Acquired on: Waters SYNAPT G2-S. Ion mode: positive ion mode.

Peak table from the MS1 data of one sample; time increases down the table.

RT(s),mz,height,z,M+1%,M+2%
241,219.898,2.6e2,-,-,-
244,275.890,4.6e2,-,-,-
244,140.993,4.5e2,-,-,-
244,132.955,2.4e2,-,-,-
244,115.979,2.1e2,-,-,-
249,525.285,8.8e2,-,-,-
249,296.905,2.8e2,-,-,-
249,125.964,2.7e2,-,-,-
252,223.907,8.5e2,-,-,-
252,247.892,5.8e2,-,-,-
252,116.972,4.9e2,-,-,-
252,216.933,3.6e2,-,-,-
252,280.097,3.5e2,-,-,-
252,156.966,2.9e2,-,-,-
252,207.984,2.7e2,-,-,-
252,212.881,2.3e2,-,-,-
252,204.948,1.8e2,-,-,-
252,104.955,1.6e2,-,-,-
257,755.618,1.3e3,-,-,-
257,209.941,1.1e3,-,-,-
257,321.130,9.6e2,-,-,-
257,188.938,8.2e2,-,-,-
257,266.915,6.8e2,-,-,-
257,288.919,5.4e2,-,-,-
257,103.956,5.3e2,-,-,-
257,143.959,4.4e2,-,-,-
257,273.890,3.2e2,-,-,-
257,193.949,3.0e2,-,-,-
257,142.984,2.7e2,-,-,-
257,217.887,2.6e2,-,-,-
257,295.869,2.4e2,-,-,-
257,280.867,2.4e2,-,-,-
257,221.076,1.9e2,-,-,-
261,755.115,6.4e2,-,-,-
261,262.858,6.1e2,-,-,-
261,206.948,4.2e2,-,-,-
261,285.880,3.4e2,-,-,-
261,385.839,3.3e2,-,-,-
261,253.142,3.2e2,-,-,-
261,228.889,2.9e2,-,-,-
261,252.901,2.8e2,-,-,-
261,258.888,2.6e2,-,-,-
261,100.932,2.0e2,-,-,-
261,154.990,1.3e2,-,-,-
264,142.967,1.4e3,-,-,-
264,190.955,1.9e2,-,-,-
264,201.866,1.9e2,-,-,-
264,116.962,1.7e2,-,-,-
264,136.061,1.6e2,-,-,-
269,157.086,3.2e2,-,-,-
269,128.971,3.1e2,-,-,-
269,329.847,3.0e2,-,-,-
269,165.048,2.9e2,-,-,-
269,311.934,2.3e2,-,-,-
269,479.277,2.3e2,-,-,-
272,257.136,1.3e3,-,-,-
272,301.076,5.4e2,-,-,-
272,230.890,4.5e2,-,-,-
272,275.887,4.5e2,-,-,-
272,157.084,4.4e2,-,-,-
272,310.937,3.9e2,-,-,-
272,251.127,2.5e2,-,-,-
272,105.954,2.3e2,-,-,-
272,210.927,2.2e2,-,-,-
272,127.039,1.8e2,-,-,-
272,375.848,1.8e2,-,-,-
277,307.861,8.9e2,-,-,-
277,213.922,8.5e2,-,-,-
277,220.931,5.0e2,-,-,-
277,217.860,4.8e2,-,-,-
277,209.943,4.8e2,-,-,-
277,255.876,3.8e2,-,-,-
277,192.938,3.1e2,-,-,-
277,318.851,2.2e2,-,-,-
280,185.928,5.5e2,-,-,-
280,250.956,4.3e2,-,-,-
280,127.979,2.9e2,-,-,-
280,132.904,2.4e2,-,-,-
280,227.940,2.0e2,-,-,-
285,191.932,6.7e2,-,-,-
285,201.889,4.4e2,-,-,-
285,168.918,4.0e2,-,-,-
285,365.102,3.7e2,-,-,-
285,221.163,3.3e2,-,-,-
285,225.910,3.1e2,-,-,-
285,569.301,2.7e2,-,-,-
285,105.963,2.5e2,-,-,-
285,239.086,2.2e2,-,-,-
285,271.910,2.1e2,-,-,-
285,336.822,1.8e2,-,-,-
285,153.920,1.7e2,-,-,-
285,145.954,1.6e2,-,-,-
289,309.937,1.5e3,-,-,-
289,222.960,7.5e2,-,-,-
289,201.886,4.9e2,-,-,-
289,234.943,3.2e2,-,-,-
289,125.972,3.0e2,-,-,-
289,317.120,1.4e2,-,-,-
292,149.953,3.2e2,-,-,-
292,127.973,2.3e2,-,-,-
